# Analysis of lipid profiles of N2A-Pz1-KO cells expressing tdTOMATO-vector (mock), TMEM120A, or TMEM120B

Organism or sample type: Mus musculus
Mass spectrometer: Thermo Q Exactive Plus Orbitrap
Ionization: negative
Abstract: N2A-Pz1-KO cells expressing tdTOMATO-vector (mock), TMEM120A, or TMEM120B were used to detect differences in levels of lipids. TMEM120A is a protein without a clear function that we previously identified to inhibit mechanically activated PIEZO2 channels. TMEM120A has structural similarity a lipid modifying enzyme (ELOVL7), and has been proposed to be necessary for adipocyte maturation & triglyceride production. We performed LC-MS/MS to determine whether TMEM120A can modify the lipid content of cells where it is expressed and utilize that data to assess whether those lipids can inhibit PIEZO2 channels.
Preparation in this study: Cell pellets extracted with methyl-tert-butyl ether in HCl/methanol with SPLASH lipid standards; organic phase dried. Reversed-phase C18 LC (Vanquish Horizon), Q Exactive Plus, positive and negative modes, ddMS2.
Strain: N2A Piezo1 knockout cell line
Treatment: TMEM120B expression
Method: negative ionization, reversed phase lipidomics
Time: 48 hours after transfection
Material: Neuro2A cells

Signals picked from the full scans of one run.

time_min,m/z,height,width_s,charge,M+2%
15.07,752.6798,4.8e4,6,-,-
15.08,726.5028,3.0e5,13,2,-
15.08,645.5617,1.9e5,10,1,-
15.08,618.5322,7.4e4,12,-,-
15.08,293.1793,7.2e4,376,-,-
15.08,745.5993,7.0e4,11,-,-
15.08,353.3424,5.4e4,24,-,-
15.09,259.9993,1.6e5,482,-,-
15.09,490.8918,1.5e5,366,-,-
15.09,290.9688,1.2e5,103,-,-
15.09,993.7393,1.1e5,15,-,-
15.09,721.5998,7.8e4,12,-,-
15.09,688.5552,6.8e4,11,-,-
15.09,599.5045,6.7e4,8,-,-
15.10,642.5764,9.1e4,10,-,-
15.10,297.2798,6.9e4,208,-,-
15.10,703.5897,6.5e4,11,-,-
15.10,1150.3521,6.4e4,16,-,-
15.10,325.3111,5.6e4,36,-,-
15.10,788.9776,5.3e4,23,-,-
15.10,691.5900,4.9e4,6,-,-
15.11,722.6679,2.5e5,10,1,-
15.11,617.5287,1.5e5,11,-,-
15.11,426.8767,1.4e5,349,-,-
15.11,559.4711,1.3e5,10,1,-
15.11,667.6608,8.7e4,10,-,-
15.11,682.6817,6.6e4,12,-,-
15.11,443.0665,6.1e4,33,-,-
15.11,959.7118,5.8e4,17,-,-
15.11,780.7111,5.7e4,9,-,-
15.11,725.6423,5.1e4,9,-,-
15.11,514.4477,4.9e4,9,-,-
15.12,240.9834,3.1e5,287,-,-
15.12,686.5595,1.0e5,10,-,-
15.12,771.6169,7.2e4,11,1,-
15.13,638.6288,1.5e5,15,-,-
15.13,801.8091,9.8e4,11,1,-
15.13,562.5652,8.7e4,12,-,-
15.13,664.6247,5.9e4,13,-,-
15.13,641.5730,1.5e5,10,-,-
15.13,712.5747,1.1e5,11,-,-
15.13,513.4442,1.1e5,10,-,-
15.13,327.1804,5.6e4,322,-,-
15.13,1018.7511,5.1e4,12,-,-
15.14,701.4951,1.5e5,16,2,-
15.14,814.6718,1.4e5,12,1,-
15.14,685.5566,1.1e5,9,-,-
15.14,432.8678,9.3e4,265,-,-
15.14,547.5456,8.4e4,27,-,-
15.14,644.5476,7.4e4,12,-,-
15.14,798.7215,5.0e4,10,-,-
15.14,932.6896,4.9e4,13,-,-
15.15,715.0042,1.2e5,16,-,-
15.15,788.6574,7.3e4,14,-,-
15.15,540.4631,7.2e4,10,-,-
15.15,613.5813,5.8e4,8,-,-
15.15,711.5718,5.6e4,8,-,-
15.15,983.7556,5.0e4,19,-,-
15.16,667.5882,1.9e5,12,1,-
15.16,241.0198,1.7e5,234,-,-
15.16,681.6783,1.3e5,11,-,-
15.16,519.3478,9.7e4,427,-,-
15.16,640.6000,5.7e4,7,-,-
15.17,622.6149,3.7e5,10,-,-
15.17,643.5443,1.4e5,13,-,-
15.17,738.5899,5.8e4,12,-,-
15.18,890.7255,3.5e5,16,1,21
15.18,561.5618,2.1e5,12,-,-
15.18,504.4866,1.9e5,11,1,-
15.18,944.7374,1.1e5,15,-,-
15.18,1158.6283,1.0e5,8,-,-
15.18,623.5754,7.6e4,7,-,-
15.18,918.7191,5.9e4,14,-,-
15.19,563.5775,3.8e5,14,1,-
15.19,575.5774,3.6e5,13,1,-
15.19,653.6285,1.1e5,9,-,-
15.19,257.2399,1.1e5,17,-,-
15.19,982.7523,8.0e4,15,-,-
15.20,916.7405,2.9e5,15,-,-
15.20,714.5001,1.8e5,21,-,-
15.20,727.5101,1.7e5,18,2,-
15.20,652.6444,1.1e5,11,1,-
15.20,693.6055,7.2e4,10,1,-
15.20,665.6567,5.4e4,9,-,-
15.20,1157.6247,1.6e5,10,-,-
15.21,678.6424,2.2e5,11,-,-
15.21,285.2712,1.4e5,85,-,-
15.21,893.6998,6.5e4,12,-,-
15.21,739.5107,6.2e4,18,2,-
15.21,473.2826,5.8e4,25,-,-
15.21,702.4995,5.7e4,10,-,-
15.21,651.9123,5.6e4,61,-,-
15.21,1014.7383,5.0e4,10,-,-
15.22,651.6410,2.7e5,11,-,-
15.22,652.6251,2.4e5,10,-,-
15.22,917.7439,1.5e5,13,-,-
15.22,856.6838,1.1e5,12,1,-
15.22,694.6736,7.1e4,11,-,-
15.22,945.7409,7.0e4,16,-,-
15.22,529.4986,6.5e4,10,-,-
15.22,740.6609,5.6e4,8,-,-
15.22,908.6924,4.9e4,13,-,-
15.23,933.7388,2.9e5,15,-,-
15.23,737.6190,1.2e5,18,-,-
15.23,492.4866,7.6e4,8,-,-
15.23,695.6768,5.8e4,7,-,-
15.23,798.6414,5.7e4,9,-,-
15.23,315.2289,4.9e4,29,-,-
15.25,739.6576,7.8e4,10,-,-
15.26,857.6496,6.8e4,11,-,-
15.26,771.5896,6.7e4,10,-,-
15.26,723.6156,5.4e4,11,-,-
15.26,491.4833,1.8e5,10,-,-
15.27,934.7415,9.5e4,16,-,-
15.27,772.5907,5.8e4,14,-,-
15.27,1041.7576,5.4e4,15,-,-
15.28,591.6085,2.2e5,21,-,-
15.28,985.7713,2.2e5,15,-,-
15.28,935.7095,1.2e5,17,1,-
15.28,679.6459,1.1e5,11,-,-
15.29,1020.7671,9.5e4,13,-,-
15.29,779.6023,5.1e4,13,-,-
15.29,773.6323,5.0e4,10,-,-
15.32,984.7678,3.3e5,16,-,-
15.32,1040.7541,9.1e4,17,-,-
15.32,1021.7704,7.0e4,12,-,-
15.33,961.7273,1.3e5,15,1,-
15.33,797.6895,6.7e4,11,-,-
15.33,215.0925,5.1e4,23,-,-
15.33,740.6056,1.1e5,11,-,-
15.33,592.6119,1.1e5,21,-,-
15.33,669.6039,9.9e4,9,1,-
15.33,799.6477,7.1e4,10,1,-
15.34,713.5863,1.0e5,11,-,-
15.34,843.8576,6.3e4,10,1,-
15.35,687.5711,6.8e4,8,-,-
15.35,738.7004,5.6e4,11,-,-
15.36,479.4833,2.3e5,11,1,-
15.36,695.6211,1.4e5,11,-,-
15.36,741.6088,6.2e4,7,-,-
15.36,766.6226,4.8e4,10,-,-
15.36,657.5956,4.8e4,12,-,-
15.37,623.9176,2.0e5,444,-,-
15.37,541.4753,1.7e5,10,-,-
15.37,627.5361,8.1e4,10,1,-
15.37,782.7270,7.7e4,11,1,-
15.37,709.7093,5.8e4,11,-,-
15.37,589.5929,5.4e4,26,-,-
15.38,430.8707,1.8e5,435,-,-
15.38,532.5176,1.6e5,11,-,-
15.38,568.4948,1.2e5,8,1,-
15.38,723.7247,8.7e4,14,-,-
15.39,696.6245,6.1e4,11,-,-
15.39,672.5783,5.6e4,11,-,-
15.39,671.5751,8.0e4,10,-,-
15.39,288.9977,6.5e4,275,-,-
15.39,604.6117,5.5e4,16,-,-
15.39,653.6198,5.2e4,10,-,-
15.40,587.5021,2.0e5,10,1,-
15.40,725.6312,5.9e4,11,-,-
15.40,739.6021,4.9e4,9,-,-
15.41,257.2398,1.1e5,7,-,-
15.41,618.6279,9.7e4,13,-,-
15.41,724.7281,6.6e4,10,-,-
15.41,543.4725,6.4e4,10,-,-
15.41,542.4787,6.2e4,10,-,-
15.42,605.6241,2.7e5,15,-,-
15.42,427.0538,7.7e4,58,-,-
15.43,340.2031,1.2e5,416,-,-
15.43,651.6045,5.7e4,12,-,-
15.43,263.9498,5.4e4,90,-,-
15.44,617.6245,2.4e5,11,-,-
15.44,603.6083,1.3e5,16,-,-
15.44,918.7563,1.0e5,15,-,-
15.44,271.2279,5.1e4,254,-,-
15.44,972.7682,5.0e4,12,-,-
15.45,680.6577,1.5e5,11,1,-
15.45,606.6274,1.2e5,15,1,-
15.45,213.1497,6.8e4,310,-,-
15.45,751.6486,6.2e4,11,-,-
15.46,326.1875,1.6e5,437,-,-
15.46,764.7164,5.0e4,10,-,-
15.47,919.7598,6.3e4,15,-,-
15.50,961.7720,1.2e5,16,1,-
15.50,944.7736,5.6e4,15,-,-
15.51,257.2398,1.1e5,9,-,-
15.51,963.7432,6.8e4,15,1,-
15.51,519.5144,5.8e4,13,-,-
15.52,988.7905,1.1e5,17,1,-
15.52,816.7471,9.3e4,11,1,-
15.52,990.7658,5.1e4,32,-,-
15.52,715.6022,1.3e5,10,-,-
15.52,1048.7974,4.8e4,18,1,-
15.53,741.6535,1.5e5,10,1,-
15.53,743.6255,4.8e4,11,-,-
15.54,989.7579,8.9e4,14,-,-
15.55,1068.7873,4.8e4,14,1,-
15.56,742.6209,1.3e5,10,-,-
15.56,716.6056,6.5e4,9,-,-
15.56,766.7320,6.5e4,11,-,-
